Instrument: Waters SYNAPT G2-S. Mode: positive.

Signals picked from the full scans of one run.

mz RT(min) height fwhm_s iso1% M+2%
100.926 3.01 3.9e2 8 - -
93.968 3.01 2.3e2 14 - -
138.957 3.01 1.9e2 6 - -
150.909 3.01 1.8e2 14 - -
112.964 3.01 1.7e2 8 - -
96.965 3.01 7.1e1 8 - -
170.975 3.03 2.7e2 11 - -
126.981 3.03 2.5e2 13 - -
241.878 3.03 1.5e2 18 - -
207.982 3.03 1.5e2 11 - -
194.113 3.05 3.8e2 7 - -
171.142 3.05 2.7e2 18 - -
130.002 3.05 2.2e2 13 - -
181.104 3.05 1.9e2 16 - -
194.948 3.05 1.2e2 25 - -
140.996 3.07 3.7e2 14 - -
118.079 3.07 2.1e2 13 - -
181.931 3.07 1.9e2 21 - -
138.984 3.07 1.5e2 9 - -
160.959 3.07 1.1e2 8 - -
270.918 3.07 1.1e2 9 - -
142.954 3.09 2.5e2 32 - -
195.909 3.11 4.4e2 12 - -
284.296 3.11 2.2e2 10 - -
219.054 3.11 1.8e2 27 - -
199.146 3.11 1.7e2 31 - -
192.945 3.13 2.5e2 14 - -
116.969 3.17 3.5e2 10 - -
143.954 3.17 1.9e2 12 - -
97.955 3.17 1.3e2 13 - -
219.933 3.19 3.2e2 6 - -
127.949 3.19 1.5e2 7 - -
140.957 3.20 2.4e2 22 - -
124.966 3.20 1.1e2 18 - -
181.118 3.20 6.6e1 13 - -
229.139 3.22 2.6e2 25 - -
172.128 3.22 2.0e2 34 - -
201.884 3.22 1.5e2 32 - -
163.034 3.22 1.4e2 9 - -
128.976 3.22 9.7e1 13 - -
144.977 3.22 9.7e1 8 - -
139.983 3.23 3.1e2 12 - -
95.966 3.23 2.8e2 19 - -
136.916 3.23 2.4e2 18 - -
125.979 3.23 2.3e2 19 - -
309.939 3.23 1.0e2 7 - -
161.004 3.23 9.7e1 8 - -
214.918 3.25 2.4e2 13 - -
141.930 3.25 2.2e2 5 - -
179.102 3.25 1.8e2 8 - -
197.126 3.26 3.8e2 6 - -
391.266 3.26 3.5e2 8 - -
177.123 3.26 2.2e2 10 - -
139.958 3.26 2.1e2 13 - -
214.137 3.26 1.6e2 15 - -
209.978 3.26 1.4e2 15 - -
102.006 3.29 4.8e2 6 - -
384.270 3.29 2.3e2 5 - -
246.860 3.29 1.8e2 12 - -
100.950 3.32 3.7e2 40 - -
199.177 3.32 2.2e2 17 - -
152.975 3.32 1.3e2 8 - -
135.075 3.34 2.9e2 13 - -
217.101 3.34 1.8e2 12 - -
112.964 3.34 1.4e2 11 - -
250.116 3.34 1.1e2 10 - -
127.973 3.38 3.9e2 19 - -
312.330 3.38 2.9e2 14 - -
78.976 3.38 2.2e2 12 - -
93.968 3.38 2.0e2 15 - -
124.950 3.38 1.9e2 21 - -
151.916 3.38 1.8e2 17 - -
142.959 3.38 1.5e2 18 - -
181.929 3.38 1.4e2 9 - -
145.031 3.38 1.2e2 8 - -
172.149 3.38 9.2e1 8 - -
173.074 3.40 3.2e2 14 - -
156.957 3.40 1.9e2 11 - -
177.944 3.42 1.9e2 16 - -
105.027 3.44 3.2e2 5 - -
241.880 3.44 1.6e2 18 - -
127.949 3.44 1.2e2 25 - -
116.927 3.44 9.6e1 5 - -
182.958 3.45 3.4e2 13 - -
111.962 3.45 3.3e2 10 - -
138.966 3.45 2.4e2 16 - -
367.268 3.45 1.6e2 8 - -
135.110 3.45 9.8e1 9 - -
192.944 3.46 3.6e2 6 - -
110.002 3.46 1.8e2 22 - -
109.963 3.46 1.6e2 44 - -
140.063 3.46 1.5e2 38 - -
179.987 3.46 1.4e2 12 - -
281.050 3.46 9.5e1 12 - -
168.950 3.48 1.6e2 10 - -
177.122 3.48 1.1e2 9 - -
154.978 3.50 4.3e2 8 - -
127.973 3.50 3.8e2 21 - -
284.239 3.50 1.8e2 4 - -
223.905 3.50 1.5e2 12 - -
